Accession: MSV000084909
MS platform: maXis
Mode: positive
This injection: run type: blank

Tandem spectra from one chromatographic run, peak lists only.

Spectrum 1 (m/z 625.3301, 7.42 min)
331.9516;0.02 351.9540;0.01 393.9674;0.03 413.9775;0.02 415.9692;0.01
455.9874;0.02 475.9921;0.03 477.9865;0.04 540.0054;0.10 541.0052;0.03
558.0179;0.03 559.0190;0.02 569.2722;0.01 597.3365;0.02 622.0283;1.00
623.0325;0.23 623.3172;0.03 625.3339;0.11

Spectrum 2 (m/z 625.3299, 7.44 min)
289.9413;0.01 331.9547;0.02 351.9559;0.01 393.9720;0.05 413.9747;0.02
415.9742;0.01 455.9912;0.03 475.9913;0.02 477.9894;0.05 540.0061;0.12
541.0178;0.01 558.0161;0.04 559.0259;0.01 569.2670;0.01 597.3364;0.02
598.3473;0.02 622.0288;1.00 623.0317;0.27 623.3165;0.03 625.3338;0.09

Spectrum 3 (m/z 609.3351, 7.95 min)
607.3217;0.04 609.3387;1.00

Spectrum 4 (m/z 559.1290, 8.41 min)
80.9486;0.02 196.8785;0.02 283.2616;0.02 559.1312;1.00

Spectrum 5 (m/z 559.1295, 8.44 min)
80.9486;0.02 559.1312;1.00

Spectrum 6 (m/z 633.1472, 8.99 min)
80.9470;0.03 184.8913;0.02 223.0645;0.02 225.0603;0.01 287.0081;0.01
300.0588;0.01 329.2476;0.01 355.0697;0.04 356.0752;0.01 357.0651;0.05
358.0666;0.01 361.0323;0.01 633.1489;1.00

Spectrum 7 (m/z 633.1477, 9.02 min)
73.0447;0.02 225.0619;0.01 302.8013;0.01 355.0659;0.02 356.0687;0.03
357.0699;0.02 358.0722;0.02 633.1500;1.00

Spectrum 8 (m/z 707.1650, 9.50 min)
184.8889;0.02 224.0662;0.01 225.0619;0.02 284.8131;0.02 285.0131;0.02
297.0811;0.01 299.0683;0.02 300.0656;0.02 301.0583;0.01 345.7823;0.01
356.0660;0.02 357.0685;0.05 358.0701;0.01 359.0261;0.02 360.0296;0.02
430.0862;0.02 431.0880;0.01 707.1680;1.00

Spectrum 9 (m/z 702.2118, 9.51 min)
184.8901;0.13 223.0630;0.31 224.0641;0.09 225.0390;0.13 281.0519;0.22
285.0087;0.10 298.0809;0.08 299.0587;0.35 301.0614;0.08 341.0204;0.09
355.0698;1.00 356.0728;0.33 357.0693;0.15 359.0297;0.38 360.0270;0.15
371.1003;0.37 372.1077;0.08 429.0891;0.23 430.0897;0.10 431.0844;0.14
445.1170;0.08 446.7147;0.10

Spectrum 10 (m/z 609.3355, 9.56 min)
82.9449;0.09 184.8875;0.15 198.8560;0.07 284.8136;0.06 607.3325;0.10
609.3410;1.00

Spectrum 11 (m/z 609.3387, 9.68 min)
184.8873;0.10 284.8118;0.06 607.3298;0.05 609.3432;1.00

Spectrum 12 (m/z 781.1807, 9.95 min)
149.0432;0.03 223.0622;0.04 224.0665;0.04 225.0594;0.03 285.0085;0.03
286.0149;0.04 299.0652;0.07 301.0691;0.03 343.0178;0.04 355.0688;0.14
356.0692;0.12 357.0681;0.11 358.0680;0.05 359.0281;0.03 360.0319;0.04
361.0273;0.04 371.1017;0.06 372.1041;0.05 373.0977;0.05 430.0857;0.03
431.0858;0.03 781.1863;1.00

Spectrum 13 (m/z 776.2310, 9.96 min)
223.0625;0.42 224.0620;0.07 225.0480;0.10 266.9980;0.09 281.0510;0.20
285.0101;0.22 297.0838;0.09 299.0607;0.43 300.0623;0.10 341.0165;0.12
355.0699;1.00 356.0699;0.38 357.0679;0.18 359.0287;0.37 360.0317;0.09
361.0268;0.10 371.1015;0.35 372.1036;0.10 373.0906;0.10 429.0896;0.20
430.0888;0.07 445.1237;0.09

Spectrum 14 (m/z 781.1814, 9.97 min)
149.0441;0.03 223.0629;0.09 224.0621;0.04 225.0445;0.04 281.0536;0.03
285.0088;0.05 297.0835;0.04 299.0645;0.06 300.0594;0.03 301.0599;0.05
343.0147;0.04 355.0688;0.12 356.0704;0.13 357.0666;0.17 358.0644;0.04
359.0302;0.06 360.0273;0.04 361.0263;0.06 373.0971;0.08 430.0913;0.04
431.0880;0.05 781.1879;1.00

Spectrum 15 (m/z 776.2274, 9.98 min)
149.0456;0.11 223.0642;0.24 224.0650;0.06 225.0430;0.12 281.0506;0.19
285.0085;0.13 297.0828;0.07 299.0630;0.40 300.0624;0.10 301.0594;0.09
341.0188;0.17 355.0702;1.00 356.0720;0.32 357.0705;0.18 359.0287;0.34
360.0283;0.07 361.0274;0.06 371.1013;0.32 372.1005;0.13 429.0887;0.18
430.0889;0.15 445.1191;0.08

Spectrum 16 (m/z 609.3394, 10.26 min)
123.0436;0.02 125.1304;0.02 223.0645;0.02 237.1086;0.02 609.3400;1.00

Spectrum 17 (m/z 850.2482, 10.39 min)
149.0443;0.08 223.0630;0.19 225.0408;0.06 266.9973;0.07 281.0504;0.17
285.0088;0.17 297.0847;0.10 299.0617;0.28 300.0618;0.10 341.0168;0.11
355.0699;1.00 356.0699;0.35 357.0661;0.22 359.0286;0.30 361.0269;0.07
371.1013;0.46 372.1007;0.19 373.0926;0.10 429.0882;0.27 430.0884;0.12
431.0867;0.07 445.1195;0.14

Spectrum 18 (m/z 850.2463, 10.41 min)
223.0632;0.22 224.0638;0.06 225.0421;0.07 281.0515;0.14 285.0103;0.11
297.0825;0.08 299.0610;0.35 300.0604;0.07 341.0196;0.09 355.0698;1.00
356.0711;0.31 357.0676;0.20 359.0288;0.28 360.0323;0.09 361.0273;0.08
371.1011;0.37 372.1027;0.13 373.0953;0.08 429.0871;0.25 430.0897;0.11
431.0877;0.06 445.1200;0.09

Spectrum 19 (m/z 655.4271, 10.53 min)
417.2368;0.04 443.2964;0.03 445.2698;0.23 446.2706;0.05 460.2962;0.59
461.2980;0.20 462.2959;0.04 501.3260;0.02 655.4325;1.00

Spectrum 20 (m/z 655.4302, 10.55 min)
171.0102;0.02 228.1557;0.03 251.1292;0.02 255.1345;0.03 417.2363;0.03
445.2709;0.26 446.2720;0.08 447.2758;0.02 460.2948;1.00 461.2976;0.24
462.3018;0.05 655.4351;0.99

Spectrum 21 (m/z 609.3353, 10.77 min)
124.0863;0.01 223.0635;0.01 253.1034;0.02 309.1685;0.01 329.1636;0.02
606.3932;0.02 607.3228;0.06 609.3399;1.00

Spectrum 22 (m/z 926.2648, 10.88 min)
167.0539;0.06 223.0613;0.12 281.0513;0.12 285.0092;0.13 297.0813;0.08
299.0633;0.32 300.0600;0.08 341.0179;0.16 355.0699;1.00 356.0708;0.32
357.0699;0.28 359.0288;0.30 360.0270;0.10 371.1010;0.46 372.0997;0.13
373.0962;0.11 415.0339;0.06 429.0882;0.31 430.0907;0.16 431.0854;0.12
445.1204;0.12 446.1189;0.06

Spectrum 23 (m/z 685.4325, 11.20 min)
685.4362;1.00

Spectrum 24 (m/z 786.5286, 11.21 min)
122.0969;0.10 123.0393;0.01 124.0865;1.00 125.0860;0.03 191.0303;0.01
196.8615;0.02 198.8636;0.01 213.0116;0.01 256.8162;0.01 439.2054;0.02
495.2671;0.24 496.2768;0.05 551.3289;0.30 552.3316;0.09 553.3359;0.03
607.3912;0.34 608.3979;0.21 609.3391;0.01 609.4007;0.03 663.4543;0.31
664.4600;0.15 665.4578;0.03

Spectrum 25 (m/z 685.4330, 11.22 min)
685.4360;1.00

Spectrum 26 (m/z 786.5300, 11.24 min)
80.9509;0.01 122.0959;0.15 123.0421;0.02 123.0987;0.03 124.0862;1.00
125.0891;0.12 198.8613;0.01 256.8241;0.01 288.1516;0.01 439.2028;0.04
495.2673;0.21 496.2675;0.07 551.3290;0.34 552.3339;0.15 553.3384;0.05
607.3924;0.38 608.3921;0.18 609.4012;0.04 663.4529;0.31 664.4553;0.16
665.4662;0.03 783.8761;0.01

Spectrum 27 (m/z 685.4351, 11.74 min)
80.9459;0.04 82.9438;0.03 197.0819;0.02 198.8625;0.03 254.8215;0.02
256.8202;0.02 683.6364;0.03 685.4357;1.00

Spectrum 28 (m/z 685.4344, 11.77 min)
80.9494;0.03 197.0752;0.02 198.8608;0.02 256.8217;0.02 258.8129;0.02
323.1488;0.02 683.4680;0.02 683.6331;0.04 685.4369;1.00

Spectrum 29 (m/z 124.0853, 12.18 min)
77.0381;0.04 78.0415;0.02 79.0537;0.09 92.0490;0.03 94.0667;0.03
95.0490;0.03 98.9601;0.02 106.0649;0.30 107.0720;0.26 108.0740;0.05
116.9709;0.08 120.0803;0.10 121.0872;0.34 122.0953;1.00 124.0863;0.09
